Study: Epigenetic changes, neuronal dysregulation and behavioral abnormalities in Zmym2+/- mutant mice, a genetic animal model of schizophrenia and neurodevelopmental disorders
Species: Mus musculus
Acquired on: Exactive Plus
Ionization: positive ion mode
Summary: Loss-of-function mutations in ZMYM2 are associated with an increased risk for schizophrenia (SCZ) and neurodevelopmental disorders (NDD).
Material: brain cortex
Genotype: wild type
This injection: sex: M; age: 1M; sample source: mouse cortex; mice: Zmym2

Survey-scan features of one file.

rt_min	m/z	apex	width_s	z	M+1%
4.45	636.400	7.5e4	3	-	-
4.46	326.379	2.6e5	3	1	25
4.46	302.270	2.1e5	8	-	-
4.46	324.252	1.9e5	6	1	20
4.46	556.443	1.3e5	3	1	35
4.46	256.300	8.2e4	3	-	-
4.48	338.267	1.8e5	3	1	19
4.48	316.285	1.7e5	5	1	20
4.48	311.220	9.6e4	6	-	-
4.49	299.222	7.3e5	9	-	-
4.49	514.281	3.7e5	3	1	32
4.49	325.274	1.9e5	6	1	24
4.49	401.231	1.1e5	8	1	28
4.49	455.385	1.0e5	3	1	29
4.49	519.237	8.0e4	3	-	-
4.49	242.285	1.1e5	3	-	-
4.49	381.300	1.1e5	9	1	28
4.49	281.212	1.4e5	10	-	-
4.50	321.204	2.0e5	8	-	-
4.50	402.359	4.4e5	3	1	30
4.50	339.158	1.8e5	3	1	20
4.50	442.353	1.5e5	12	-	-
4.50	383.141	1.2e5	3	1	22
4.51	300.226	1.4e5	9	-	-
4.51	424.136	7.3e4	3	-	-
4.51	413.267	1.8e5	150	-	-
4.52	357.301	1.2e5	4	-	-
4.52	361.274	1.1e5	4	1	31
4.52	269.296	1.0e5	3	-	-
4.52	621.305	9.1e4	3	1	40
4.52	472.328	7.5e4	4	1	30
4.52	420.155	2.9e5	3	1	29
4.52	281.052	1.7e5	3	-	-
4.52	512.396	7.2e4	33	1	38
4.53	223.064	6.0e5	3	-	-
4.53	371.102	4.4e5	3	1	29
4.53	285.243	3.6e5	5	1	20
4.53	411.095	2.4e5	3	1	31
4.53	299.080	1.6e5	3	-	-
4.53	299.062	9.1e4	3	-	-
4.53	224.063	8.1e4	3	-	-
4.53	298.082	1.8e5	3	-	-
4.53	570.284	6.2e5	4	1	28
4.53	342.301	2.4e5	3	1	19
4.53	329.173	9.0e4	7	-	-
4.54	307.191	2.2e5	7	1	21
4.54	424.343	7.5e4	3	-	-
4.56	305.269	1.6e5	3	1	17
4.56	261.243	1.6e5	3	-	-
4.56	272.259	6.3e5	5	1	20
4.56	294.241	3.5e5	5	-	-
4.56	366.322	1.1e5	3	-	-
4.56	472.343	8.2e4	2	1	28
4.57	283.226	1.1e5	5	-	-
4.57	322.296	1.2e5	3	-	-
4.57	498.401	9.7e4	3	1	32
4.57	542.428	8.5e4	3	1	39
4.57	360.311	3.4e5	3	1	24
4.57	454.375	1.3e5	3	-	-
4.57	410.348	1.2e5	4	1	29
4.57	473.288	8.0e4	11	-	-
4.58	448.343	3.8e5	3	1	31
4.58	536.417	9.1e4	4	-	-
4.58	494.325	2.8e5	5	1	30
4.59	404.338	7.5e5	3	1	24
4.59	448.364	6.5e5	3	1	25
4.59	475.210	3.4e5	3	1	34
4.59	341.269	1.0e5	5	-	-
4.59	466.375	9.3e4	5	-	-
4.59	254.248	8.5e4	4	-	-
4.59	321.241	5.5e5	5	1	21
4.59	299.259	5.5e5	4	1	22
4.59	470.255	5.3e5	3	1	30
4.59	281.248	3.4e5	5	1	21
4.59	492.391	3.3e5	3	1	28
4.59	355.285	2.1e5	5	1	23
4.59	263.237	1.2e5	5	-	-
4.59	422.348	9.4e4	6	-	-
4.60	484.270	9.0e4	3	-	-
4.60	491.184	7.6e4	3	-	-
4.60	360.363	3.1e5	3	1	31
4.60	253.253	1.3e5	5	-	-
4.60	377.267	9.5e4	3	-	-
4.61	502.851	8.6e4	5	-	-
4.61	394.330	9.1e4	3	-	-
4.61	315.253	9.1e4	4	-	-
4.61	228.233	5.9e5	6	1	18
4.61	340.285	5.7e5	3	1	24
4.61	458.322	4.6e5	4	2	46
4.61	480.336	3.3e5	3	1	16
4.61	337.274	1.3e5	4	-	-
4.61	524.362	1.1e5	4	2	78
4.61	415.300	8.6e4	2	-	-
4.61	942.637	7.3e4	5	1	66
4.62	854.585	4.6e5	4	1	50
4.62	371.163	3.8e5	3	1	22
4.62	349.181	3.8e5	3	1	20
4.62	898.611	2.4e5	3	1	37
4.62	456.141	1.5e5	3	-	-
4.62	474.310	1.0e5	4	-	-
